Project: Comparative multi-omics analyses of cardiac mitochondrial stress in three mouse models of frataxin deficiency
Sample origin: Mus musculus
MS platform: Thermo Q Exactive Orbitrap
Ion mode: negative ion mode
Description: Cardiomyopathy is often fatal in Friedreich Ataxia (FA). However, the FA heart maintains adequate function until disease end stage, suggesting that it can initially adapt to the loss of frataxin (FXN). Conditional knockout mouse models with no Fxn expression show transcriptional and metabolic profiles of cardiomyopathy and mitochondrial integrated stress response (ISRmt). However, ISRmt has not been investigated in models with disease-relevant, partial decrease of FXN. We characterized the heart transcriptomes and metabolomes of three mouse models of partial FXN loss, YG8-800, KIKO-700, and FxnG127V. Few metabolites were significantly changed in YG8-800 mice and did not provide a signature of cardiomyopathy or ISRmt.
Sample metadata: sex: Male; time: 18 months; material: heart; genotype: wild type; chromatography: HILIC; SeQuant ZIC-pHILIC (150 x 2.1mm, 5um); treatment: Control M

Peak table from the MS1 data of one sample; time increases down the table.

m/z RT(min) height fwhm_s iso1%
218.049 5.58 2.4e4 12 -
177.048 5.58 2.2e4 19 -
126.970 5.58 1.7e4 31 -
152.071 5.58 1.5e4 11 -
146.046 5.60 9.5e4 23 -
301.981 5.60 2.8e4 36 -
258.984 5.60 2.6e4 32 -
149.945 5.60 2.4e4 38 -
154.993 5.60 1.9e4 108 -
206.067 5.60 1.7e4 6 -
115.023 5.60 1.6e4 18 -
128.040 5.60 1.4e4 13 -
113.027 5.60 1.3e4 16 -
197.042 5.62 7.7e4 18 -
182.023 5.62 3.6e4 15 -
219.014 5.62 3.4e4 131 -
310.114 5.62 2.4e4 13 -
195.933 5.62 1.9e4 27 -
150.003 5.62 1.9e4 14 -
125.061 5.62 1.3e4 10 -
214.049 5.65 1.5e4 9 -
149.988 5.67 6.7e4 23 -
109.000 5.67 3.6e4 46 -
141.067 5.67 1.4e4 10 -
116.043 5.69 2.0e4 14 -
103.004 5.69 1.6e4 33 -
178.072 5.69 1.6e4 12 -
188.072 5.71 3.0e4 17 -
117.075 5.71 1.6e4 68 -
94.981 5.71 1.5e4 12 -
183.006 5.71 1.4e4 16 -
119.031 5.71 1.3e4 35 -
356.965 5.73 2.8e4 30 -
210.008 5.73 2.7e4 13 -
334.187 5.73 2.2e4 15 -
177.047 5.73 2.1e4 92 -
338.998 5.73 1.7e4 25 -
112.048 5.73 1.6e4 14 -
128.040 5.73 1.4e4 6 -
383.983 5.73 1.4e4 17 -
204.970 5.75 2.4e4 32 -
276.958 5.75 1.3e4 13 -
202.029 5.75 1.3e4 14 -
112.056 5.77 2.2e4 23 -
147.946 5.77 1.9e4 35 -
204.088 5.77 1.5e4 8 -
141.023 5.77 1.5e4 12 -
340.987 5.77 1.4e4 17 -
194.049 5.80 2.4e4 14 -
150.948 5.80 1.8e4 25 -
76.012 5.80 1.5e4 8 -
186.113 5.82 1.7e4 13 -
125.061 5.82 1.4e4 12 -
231.087 5.82 1.3e4 37 -
99.006 5.84 8.9e4 87 -
463.012 5.84 1.7e4 30 -
176.039 5.86 5.7e4 13 -
146.028 5.86 2.5e4 12 -
456.995 5.86 1.7e4 22 -
106.041 5.86 1.6e4 27 -
192.991 5.86 1.4e4 16 -
112.047 5.88 2.1e4 37 -
234.098 5.88 1.9e4 36 -
441.018 5.88 1.5e4 19 -
213.150 5.88 1.4e4 26 -
168.989 5.88 1.4e4 19 -
119.976 5.88 1.3e4 14 -
202.051 5.88 1.3e4 12 -
132.900 5.88 1.3e4 13 -
112.055 5.90 1.7e4 22 -
108.997 5.93 1.9e4 51 -
168.836 5.93 1.7e4 17 -
128.040 5.93 1.5e4 10 -
236.992 5.93 1.3e4 23 -
389.291 5.95 1.8e4 35 -
125.044 5.95 1.7e4 19 -
144.038 5.95 1.5e4 8 -
125.900 5.99 2.9e4 19 -
140.072 5.99 1.6e4 9 -
195.066 5.99 1.4e4 18 -
190.072 6.01 2.9e4 15 -
138.028 6.03 1.4e4 25 -
151.008 6.03 1.3e4 15 -
148.061 6.06 1.2e5 28 -
114.936 6.06 1.1e5 154 -
125.900 6.06 2.3e4 6 -
144.103 6.06 2.0e4 14 -
116.043 6.06 1.8e4 10 -
279.052 6.06 1.6e4 13 -
141.067 6.06 1.6e4 30 -
222.077 6.06 1.6e4 23 -
181.050 6.06 1.5e4 24 -
141.092 6.06 1.4e4 19 -
131.054 6.06 1.3e4 16 -
203.046 6.06 1.3e4 15 -
378.061 6.08 6.0e4 14 -
483.055 6.08 2.8e4 16 -
147.066 6.08 2.3e4 34 -
149.946 6.08 2.3e4 43 -
360.998 6.08 2.1e4 13 -
216.124 6.08 1.8e4 11 -
158.118 6.08 1.7e4 13 -
124.015 6.08 1.6e4 21 -
241.035 6.08 1.6e4 30 -
357.055 6.08 1.4e4 14 -
193.050 6.08 1.3e4 19 -
282.039 6.10 1.0e5 18 -
301.021 6.10 6.5e4 15 -
328.040 6.10 3.8e4 15 -
385.074 6.10 3.3e4 15 -
264.145 6.10 3.1e4 18 -
383.024 6.10 2.3e4 16 -
269.249 6.10 1.9e4 74 -
341.039 6.10 1.7e4 13 -
120.066 6.10 1.4e4 11 -
232.046 6.10 1.3e4 32 -
166.993 6.10 1.3e4 18 -
289.068 6.12 1.3e5 14 -
487.131 6.12 6.0e4 13 -
407.068 6.12 5.6e4 18 -
303.018 6.12 2.2e4 14 -
509.113 6.12 2.0e4 8 -
175.051 6.12 1.9e4 56 -
280.036 6.12 1.8e4 11 -
345.030 6.12 1.5e4 16 -
401.051 6.14 4.6e4 14 -
244.059 6.14 3.9e4 15 -
200.056 6.16 6.7e4 20 -
407.055 6.16 2.7e4 16 -
429.050 6.16 2.7e4 43 -
347.047 6.16 2.4e4 14 -
205.025 6.16 1.8e4 45 -
183.066 6.16 1.8e4 85 -
177.092 6.16 1.7e4 11 -
145.025 6.16 1.7e4 21 -
423.032 6.16 1.5e4 11 -
299.161 6.18 6.1e4 16 -
180.033 6.18 3.1e4 11 -
199.097 6.18 1.9e4 119 -
341.084 6.18 1.8e4 10 -
243.045 6.18 1.5e4 8 -
144.038 6.18 1.4e4 21 -
228.051 6.20 3.2e4 18 -
183.077 6.20 1.5e4 34 -
125.044 6.20 1.5e4 14 -
212.002 6.22 1.6e5 21 13
302.045 6.22 5.5e4 10 -
195.087 6.22 3.5e4 15 -
138.028 6.22 1.6e4 11 -
130.042 6.24 4.7e4 22 -
168.066 6.24 3.0e4 27 -
265.114 6.24 1.3e4 11 -
174.019 6.24 1.3e4 46 -
273.146 6.27 5.6e4 13 -
263.117 6.27 5.2e4 14 -
138.056 6.27 5.0e4 21 -
97.041 6.27 1.6e4 44 -
177.023 6.27 1.4e4 8 -
213.124 6.29 1.2e5 15 13
245.077 6.29 4.0e4 14 -
128.040 6.29 1.5e4 25 -
148.906 6.31 7.3e4 30 -
169.025 6.31 1.9e4 92 -
119.039 6.31 1.7e4 60 -
235.046 6.31 1.3e4 10 -
125.047 6.33 1.7e4 16 -
150.003 6.33 1.6e4 21 -
134.000 6.35 1.4e5 163 -
379.101 6.35 3.6e4 9 -
144.992 6.35 2.0e4 156 -
209.057 6.35 1.6e4 17 -
193.062 6.35 1.5e4 37 -
126.970 6.35 1.5e4 11 -
152.001 6.35 1.4e4 10 -
220.119 6.37 2.3e4 11 -
117.997 6.37 2.1e4 9 -
152.012 6.37 1.9e4 41 -
329.085 6.37 1.8e4 10 -
140.072 6.37 1.7e4 27 -
281.054 6.37 1.6e4 9 -
107.956 6.37 1.6e4 11 -
106.041 6.37 1.4e4 11 -
151.021 6.37 1.4e4 10 -
375.023 6.39 7.6e4 17 -
136.028 6.39 6.9e4 14 -
135.037 6.39 2.8e4 14 -
135.036 6.39 2.3e4 11 -
218.037 6.39 2.1e4 15 -
202.029 6.39 1.8e4 11 -
192.990 6.41 1.6e5 17 -
293.052 6.41 1.4e5 11 -
359.046 6.41 4.6e4 15 -
375.054 6.41 3.4e4 11 -
217.021 6.41 3.0e4 13 -
194.049 6.41 2.2e4 13 -
157.013 6.41 2.0e4 27 -
451.009 6.41 1.8e4 11 -
451.041 6.41 1.5e4 6 -
152.071 6.41 1.5e4 17 -
151.008 6.41 1.5e4 8 -
